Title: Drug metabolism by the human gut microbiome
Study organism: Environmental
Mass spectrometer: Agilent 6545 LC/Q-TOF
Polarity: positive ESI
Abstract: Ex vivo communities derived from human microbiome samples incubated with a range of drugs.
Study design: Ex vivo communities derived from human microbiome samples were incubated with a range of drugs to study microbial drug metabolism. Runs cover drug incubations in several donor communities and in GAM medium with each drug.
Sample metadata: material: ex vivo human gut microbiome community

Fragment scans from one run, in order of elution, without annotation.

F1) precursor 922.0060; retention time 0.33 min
60-100% at m/z 922.0057.
0-5% at m/z 321.9162, 321.9470, 328.9612, 341.9395, 372.1605, 372.1844, 565.9224, 599.4224, 785.5046, 789.8546, 789.9554, 789.9781, 872.7354, 914.3860.

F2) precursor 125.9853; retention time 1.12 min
60-100% at m/z 109.0634.
25-60% at m/z 106.9666.
5-25% at m/z 109.0743, 109.0846.
0-5% at m/z 117.9598.

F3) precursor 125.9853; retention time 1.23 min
60-100% at m/z 100.9601.
25-60% at m/z 100.9526, 110.0381.
5-25% at m/z 100.9819, 111.9375, 111.9515.

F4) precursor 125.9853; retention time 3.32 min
60-100% at m/z 117.0704.
25-60% at m/z 103.0551.
5-25% at m/z 100.3607, 116.4636, 117.0943.

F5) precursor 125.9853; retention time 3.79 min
60-100% at m/z 122.9591.
25-60% at m/z 104.9533, 122.9703.
5-25% at m/z 101.1302, 104.9618.

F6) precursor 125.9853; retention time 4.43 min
60-100% at m/z 112.0897.
25-60% at m/z 112.0970, 114.7432.
5-25% at m/z 112.1029.

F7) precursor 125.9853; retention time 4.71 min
60-100% at m/z 108.0437.
5-25% at m/z 108.0509.

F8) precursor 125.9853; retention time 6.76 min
60-100% at m/z 102.9703.
25-60% at m/z 108.0417.
5-25% at m/z 102.9912.

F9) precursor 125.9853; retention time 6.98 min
60-100% at m/z 103.0511.
25-60% at m/z 112.1013.
0-5% at m/z 103.0778, 112.1233.

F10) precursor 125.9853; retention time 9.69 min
60-100% at m/z 100.9561.
25-60% at m/z 108.0335, 110.0451.
5-25% at m/z 110.0528.
0-5% at m/z 100.9772, 110.0596.

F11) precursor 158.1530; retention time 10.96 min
60-100% at m/z 102.0896.
25-60% at m/z 158.1529.
5-25% at m/z 100.9451, 101.9397, 102.1106, 112.9563, 113.9615, 114.9540, 114.9612, 115.0133, 116.0978, 143.0628.
0-5% at m/z 112.9067, 113.9734.

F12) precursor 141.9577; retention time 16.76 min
60-100% at m/z 104.0081.
25-60% at m/z 100.9316.
5-25% at m/z 102.0123.
0-5% at m/z 101.9317, 101.9601, 103.9553, 109.9642, 113.9539, 140.0713.
